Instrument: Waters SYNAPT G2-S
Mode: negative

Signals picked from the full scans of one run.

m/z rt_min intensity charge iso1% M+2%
333.120 3.12 4.2e2 - - -
397.113 3.12 4.0e2 - - -
250.002 3.12 3.5e2 - - -
436.229 3.12 3.3e2 - - -
433.078 3.15 2.3e3 1 34 -
209.046 3.15 1.6e3 - - -
375.131 3.15 1.4e3 - - -
307.176 3.15 1.1e3 - - -
283.155 3.15 7.9e2 - - -
451.124 3.15 3.8e2 - - -
205.008 3.15 3.0e2 - - -
338.043 3.15 2.9e2 - - -
404.183 3.16 2.4e3 - - -
211.061 3.16 2.3e3 - - -
273.007 3.16 2.3e3 - - -
262.112 3.16 1.5e3 - - -
307.139 3.16 1.4e3 - - -
565.121 3.16 6.5e2 - - -
124.007 3.16 6.4e2 - - -
315.181 3.16 4.9e2 - - -
431.193 3.18 4.0e3 1 18 -
591.172 3.18 3.9e3 - - -
379.213 3.18 2.6e3 - - -
408.167 3.18 1.2e3 - - -
489.142 3.18 6.6e2 - - -
547.146 3.18 4.3e2 - - -
447.188 3.18 3.4e2 - - -
248.093 3.20 3.5e3 - - -
358.150 3.20 2.2e3 - - -
637.142 3.20 2.0e3 1 36 -
276.091 3.20 1.9e3 - - -
429.178 3.20 1.4e3 - - -
266.139 3.20 1.2e3 - - -
243.124 3.20 1.2e3 - - -
467.085 3.20 8.8e2 - - -
199.134 3.20 8.6e2 - - -
387.001 3.20 5.9e2 - - -
261.134 3.20 4.7e2 - - -
445.171 3.20 4.6e2 - - -
372.151 3.20 4.2e2 - - -
459.092 3.20 4.1e2 - - -
287.058 3.20 4.0e2 - - -
415.123 3.20 3.5e2 - - -
167.071 3.20 3.3e2 - - -
273.171 3.22 1.7e3 - - -
236.093 3.22 1.4e3 - - -
418.208 3.22 1.1e3 - - -
128.035 3.22 1.1e3 - - -
365.181 3.22 1.1e3 - - -
256.119 3.22 9.9e2 - - -
306.138 3.22 9.8e2 - - -
171.102 3.22 9.7e2 - - -
417.213 3.22 9.6e2 - - -
200.129 3.22 8.9e2 - - -
389.146 3.22 5.8e2 - - -
481.098 3.22 5.0e2 - - -
383.131 3.22 4.9e2 - - -
320.081 3.22 3.7e2 - - -
577.121 3.22 3.2e2 - - -
735.109 3.22 2.8e2 - - -
217.144 3.23 3.8e3 - - -
195.113 3.23 2.9e3 - - -
186.056 3.23 2.6e3 - - -
401.064 3.23 2.3e3 - - -
365.019 3.23 2.3e3 1 17 -
403.162 3.23 2.1e3 1 26 -
308.154 3.23 1.4e3 - - -
324.016 3.23 1.4e3 - - -
285.040 3.23 1.3e3 - - -
272.054 3.23 9.2e2 - - -
439.158 3.23 7.8e2 1 37 -
453.176 3.23 7.3e2 - - -
256.027 3.23 6.8e2 - - -
212.093 3.23 5.4e2 - - -
433.208 3.23 5.3e2 - - -
269.102 3.23 4.9e2 - - -
362.090 3.23 4.8e2 - - -
364.997 3.23 4.3e2 - - -
493.134 3.23 3.4e2 - - -
334.132 3.23 3.4e2 - - -
374.127 3.23 2.9e2 - - -
240.124 3.25 4.2e3 1 15 -
303.096 3.25 3.7e3 - - -
359.171 3.25 2.5e3 - - -
508.223 3.25 1.1e3 - - -
107.050 3.25 9.1e2 - - -
348.175 3.25 6.5e2 - - -
284.150 3.25 5.0e2 - - -
229.108 3.25 5.0e2 - - -
539.124 3.25 4.9e2 - - -
451.161 3.25 3.7e2 - - -
361.223 3.25 3.7e2 - - -
511.051 3.25 3.2e2 - - -
681.202 3.25 3.0e2 - - -
543.045 3.27 3.8e3 1 26 13
467.060 3.27 2.8e3 - - -
271.155 3.27 2.1e3 - - -
385.151 3.27 1.4e3 - - -
565.029 3.27 1.1e3 - - -
193.035 3.27 8.0e2 - - -
407.192 3.27 7.1e2 - - -
409.225 3.27 6.6e2 - - -
541.029 3.27 6.2e2 - - -
502.176 3.27 4.9e2 - - -
523.148 3.27 4.2e2 - - -
391.198 3.27 3.6e2 - - -
360.149 3.27 2.9e2 - - -
303.109 3.28 4.7e3 - - -
443.062 3.28 4.2e3 1 23 -
267.030 3.28 3.5e3 1 24 -
433.114 3.28 2.8e3 - - -
435.224 3.28 2.3e3 1 25 -
389.181 3.28 9.2e2 - - -
333.156 3.28 7.4e2 - - -
301.166 3.28 6.2e2 - - -
402.996 3.28 5.9e2 - - -
563.010 3.28 4.6e2 - - -
557.130 3.28 3.1e2 - - -
299.055 3.28 3.1e2 - - -
607.132 3.30 1.8e3 1 23 -
258.134 3.30 1.6e3 - - -
255.123 3.30 7.7e2 - - -
285.170 3.30 5.4e2 - - -
174.956 3.30 5.4e2 - - -
447.222 3.30 3.3e2 - - -
359.135 3.33 3.1e3 - - -
362.166 3.33 5.6e2 - - -
429.215 3.33 5.2e2 - - -
287.185 3.33 4.6e2 - - -
245.139 3.33 4.0e2 - - -
595.135 3.33 4.0e2 - - -
399.128 3.33 3.7e2 - - -
430.212 3.33 3.4e2 - - -
395.134 3.33 2.8e2 - - -
224.093 3.35 1.6e3 - - -
425.183 3.35 9.2e2 - - -
477.104 3.35 8.4e2 - - -
419.228 3.35 8.2e2 - - -
665.284 3.35 7.2e2 - - -
336.149 3.35 3.4e2 - - -
383.133 3.36 1.6e3 - - -
301.145 3.36 9.7e2 - - -
459.119 3.36 4.6e2 - - -
277.003 3.36 3.4e2 - - -
461.074 3.38 4.5e3 1 24 -
237.041 3.38 3.5e3 - - -
461.110 3.38 3.3e3 - - -
597.129 3.38 2.6e3 1 29 -
466.113 3.38 2.5e3 - - -
356.991 3.38 2.0e3 - - -
497.071 3.38 1.8e3 - - -
248.093 3.38 1.6e3 - - -
201.113 3.38 1.3e3 - - -
381.192 3.38 1.0e3 - - -
499.161 3.38 9.9e2 - - -
336.966 3.38 7.7e2 - - -
115.003 3.38 7.6e2 - - -
240.979 3.38 7.6e2 - - -
505.172 3.38 7.1e2 - - -
388.006 3.38 3.8e2 - - -
246.078 3.38 2.7e2 - - -
326.032 3.40 4.0e3 - - -
113.024 3.40 2.5e3 - - -
306.008 3.40 2.2e3 - - -
388.180 3.40 1.2e3 - - -
274.070 3.40 1.1e3 - - -
331.140 3.40 1.0e3 - - -
373.151 3.40 9.5e2 - - -
483.056 3.40 8.0e2 - - -
336.041 3.40 5.6e2 - - -
119.050 3.40 4.9e2 - - -
598.125 3.40 4.8e2 - - -
259.998 3.40 4.4e2 - - -
695.185 3.40 4.3e2 - - -
197.082 3.42 2.2e3 - - -
459.093 3.42 1.5e3 - - -
505.137 3.42 7.9e2 - - -
497.129 3.42 7.8e2 - - -
137.097 3.42 7.1e2 - - -
153.092 3.42 6.0e2 - - -
449.203 3.42 4.6e2 - - -
132.048 3.42 3.3e2 - - -
303.055 3.42 2.8e2 - - -
405.214 3.43 2.3e3 1 15 -
219.069 3.43 1.7e3 - - -
185.082 3.43 1.4e3 - - -
435.225 3.43 1.3e3 - - -
321.156 3.43 1.0e3 - - -
349.202 3.43 9.9e2 - - -
237.113 3.43 7.4e2 - - -
647.235 3.43 5.1e2 - - -
269.140 3.43 4.4e2 - - -
336.860 3.43 2.8e2 - - -
347.172 3.45 4.2e3 1 23 -
247.155 3.45 1.8e3 - - -
377.198 3.45 1.4e3 1 25 -
508.157 3.45 1.3e3 - - -
282.136 3.45 9.2e2 - - -
517.160 3.45 6.8e2 - - -
523.130 3.45 5.3e2 - - -
627.103 3.45 5.2e2 - - -
317.197 3.45 3.4e2 - - -
334.094 3.45 3.4e2 - - -
377.146 3.47 1.3e3 - - -
244.083 3.47 1.2e3 - - -
186.114 3.47 1.1e3 - - -
327.109 3.47 6.9e2 - - -
527.047 3.47 6.6e2 - - -
487.128 3.47 4.7e2 - - -
283.154 3.47 4.3e2 - - -
569.125 3.47 3.4e2 - - -
463.125 3.47 3.0e2 - - -
265.145 3.48 1.7e3 - - -
489.106 3.48 1.1e3 - - -
319.141 3.48 1.1e3 - - -
313.072 3.48 1.1e3 - - -
508.223 3.48 8.6e2 1 30 -
382.018 3.48 8.3e2 1 34 -
246.992 3.48 6.7e2 - - -
245.141 3.48 4.0e2 - - -
606.261 3.51 3.2e3 1 35 -
141.092 3.51 2.6e3 - - -
433.114 3.51 2.2e3 1 17 -
455.191 3.51 2.2e3 1 31 -
668.167 3.51 2.1e3 - - -
569.060 3.51 2.1e3 - - -
797.395 3.51 2.1e3 - - -
218.049 3.51 2.0e3 - - -
471.092 3.51 2.0e3 - - -
485.171 3.51 1.7e3 1 26 -
628.241 3.51 8.9e2 - - -
315.088 3.51 8.1e2 - - -
388.013 3.51 8.0e2 - - -
523.124 3.51 6.0e2 - - -
509.155 3.51 4.5e2 - - -
333.194 3.51 4.1e2 - - -
297.170 3.51 3.4e2 - - -
304.086 3.51 3.2e2 - - -
125.024 3.51 3.2e2 - - -
353.014 3.51 3.0e2 - - -
201.113 3.53 2.7e3 1 15 -
261.134 3.53 2.5e3 - - -
363.167 3.53 1.6e3 1 24 -
248.096 3.53 9.9e2 - - -
625.142 3.53 8.3e2 1 38 -
207.063 3.53 7.4e2 - - -
187.097 3.53 6.7e2 - - -
339.055 3.53 5.8e2 - - -
389.147 3.53 5.6e2 - - -
467.061 3.53 5.5e2 - - -
565.029 3.53 5.5e2 - - -
362.164 3.53 5.2e2 - - -
544.049 3.53 5.1e2 - - -
313.094 3.53 4.5e2 - - -
535.110 3.53 3.5e2 - - -
350.996 3.53 3.1e2 - - -
379.016 3.53 2.9e2 - - -
351.018 3.55 2.2e3 - - -
502.018 3.55 1.0e3 1 48 32
491.120 3.55 9.4e2 - - -
483.116 3.55 3.6e2 - - -
171.066 3.55 3.1e2 - - -
237.081 3.55 2.9e2 - - -
723.110 3.55 2.7e2 - - -
651.159 3.56 1.7e3 - - -
380.176 3.56 1.5e3 - - -
301.057 3.56 5.6e2 - - -
337.999 3.56 5.6e2 - - -
547.018 3.56 5.4e2 - - -
217.144 3.56 4.6e2 - - -
348.115 3.56 3.1e2 - - -
242.140 3.58 4.3e3 1 11 -
321.156 3.58 2.4e3 1 15 -
545.061 3.58 1.6e3 1 23 -
526.039 3.58 1.5e3 1 49 -
469.076 3.58 1.4e3 - - -
477.235 3.58 9.2e2 - - -
567.044 3.58 8.8e2 - - -
417.213 3.58 5.8e2 - - -
367.014 3.58 5.6e2 - - -
197.082 3.58 4.8e2 - - -
406.209 3.58 4.8e2 - - -
232.874 3.58 4.3e2 - - -
626.142 3.58 3.1e2 - - -
231.124 3.60 8.3e2 - - -
180.912 3.60 7.4e2 - - -
269.176 3.60 7.0e2 - - -
352.022 3.60 5.1e2 - - -
230.997 3.60 3.5e2 - - -
417.173 3.60 3.4e2 - - -
441.085 3.60 3.4e2 - - -
385.187 3.62 4.4e3 - - -
359.136 3.62 1.9e3 - - -
489.068 3.62 1.7e3 - - -
413.146 3.62 1.2e3 - - -
371.171 3.62 1.1e3 - - -
445.042 3.62 9.1e2 - - -
273.171 3.62 9.1e2 - - -
252.034 3.62 8.5e2 - - -
713.137 3.62 6.5e2 - - -
695.178 3.62 5.9e2 - - -
376.147 3.62 4.3e2 - - -
404.176 3.62 3.8e2 - - -
422.150 3.62 3.6e2 - - -
644.989 3.62 3.0e2 - - -
377.146 3.63 2.9e3 1 26 -
383.171 3.63 2.4e3 - - -
193.035 3.63 1.1e3 - - -
177.095 3.63 7.3e2 - - -
426.088 3.63 6.4e2 - - -
461.074 3.63 5.3e2 - - -
399.127 3.63 3.5e2 - - -
374.127 3.63 3.2e2 - - -
137.024 3.63 3.1e2 - - -
324.157 3.65 4.5e3 - - -
239.129 3.65 3.9e3 - - -
210.077 3.65 3.7e3 - - -
271.155 3.65 1.2e3 - - -
348.149 3.65 6.5e2 - - -
415.197 3.65 6.4e2 - - -
172.076 3.65 4.8e2 - - -
349.164 3.65 3.1e2 - - -
475.115 3.65 3.0e2 - - -
253.038 3.65 2.8e2 - - -
280.118 3.65 2.7e2 - - -
184.098 3.67 3.5e3 1 11 -
336.074 3.67 3.0e3 - - -
273.077 3.67 3.0e3 - - -
547.078 3.67 2.1e3 - - -
240.124 3.67 1.9e3 - - -
304.047 3.67 5.8e2 - - -
336.858 3.67 4.8e2 - - -
545.049 3.67 3.6e2 - - -
366.022 3.67 3.6e2 - - -
450.008 3.67 3.5e2 - - -
413.183 3.67 3.1e2 - - -
367.010 3.67 2.9e2 - - -
252.085 3.67 2.9e2 - - -
199.098 3.67 2.8e2 - - -
238.891 3.67 2.8e2 - - -
445.079 3.70 4.4e3 1 20 -
344.117 3.70 1.3e3 1 33 -
345.156 3.70 1.3e3 - - -
273.042 3.70 1.1e3 - - -
198.114 3.70 6.4e2 - - -
565.029 3.70 6.3e2 - - -
194.082 3.70 5.1e2 - - -
345.116 3.70 5.0e2 - - -
266.106 3.70 4.7e2 - - -
375.165 3.70 3.1e2 - - -
271.051 3.70 2.8e2 - - -
336.149 3.71 2.7e3 - - -
636.177 3.71 1.2e3 1 33 -
485.108 3.71 1.2e3 - - -
501.073 3.71 5.3e2 - - -
241.108 3.71 5.3e2 - - -
383.013 3.71 4.0e2 - - -
399.167 3.73 1.3e3 - - -
267.124 3.73 8.4e2 - - -
435.224 3.73 7.6e2 - - -
297.170 3.73 5.7e2 - - -
665.283 3.75 1.4e3 - - -
107.050 3.75 9.7e2 - - -
489.104 3.75 3.9e2 - - -
299.150 3.75 3.4e2 - - -
229.019 3.75 3.2e2 - - -
559.143 3.75 3.2e2 - - -
203.083 3.75 3.1e2 - - -
289.165 3.76 4.1e3 - - -
304.994 3.76 1.0e3 - - -
319.140 3.76 9.1e2 - - -
437.950 3.76 8.3e2 - - -
331.141 3.76 7.5e2 - - -
879.218 3.76 5.8e2 - - -
259.998 3.76 5.4e2 - - -
311.149 3.76 4.4e2 - - -
493.175 3.76 4.3e2 - - -
443.192 3.76 4.1e2 - - -
355.953 3.76 3.9e2 - - -
337.039 3.76 3.8e2 - - -
622.197 3.76 3.6e2 - - -
213.113 3.76 2.9e2 - - -
594.296 3.76 2.7e2 - - -
565.122 3.76 2.7e2 - - -
355.104 3.78 3.7e3 - - -
303.992 3.78 2.7e3 - - -
327.109 3.78 2.4e3 1 15 -
658.181 3.78 2.4e3 1 30 -
462.053 3.78 2.1e3 - - -
551.073 3.78 2.1e3 - - -
307.134 3.78 2.0e3 - - -
409.141 3.78 1.7e3 - - -
380.930 3.78 8.5e2 - - -
232.976 3.78 8.3e2 - - -
346.133 3.78 7.5e2 - - -
577.122 3.78 7.4e2 1 42 -
354.947 3.78 6.6e2 - - -
772.112 3.78 6.2e2 - - -
405.176 3.78 5.9e2 - - -
337.152 3.78 5.2e2 - - -
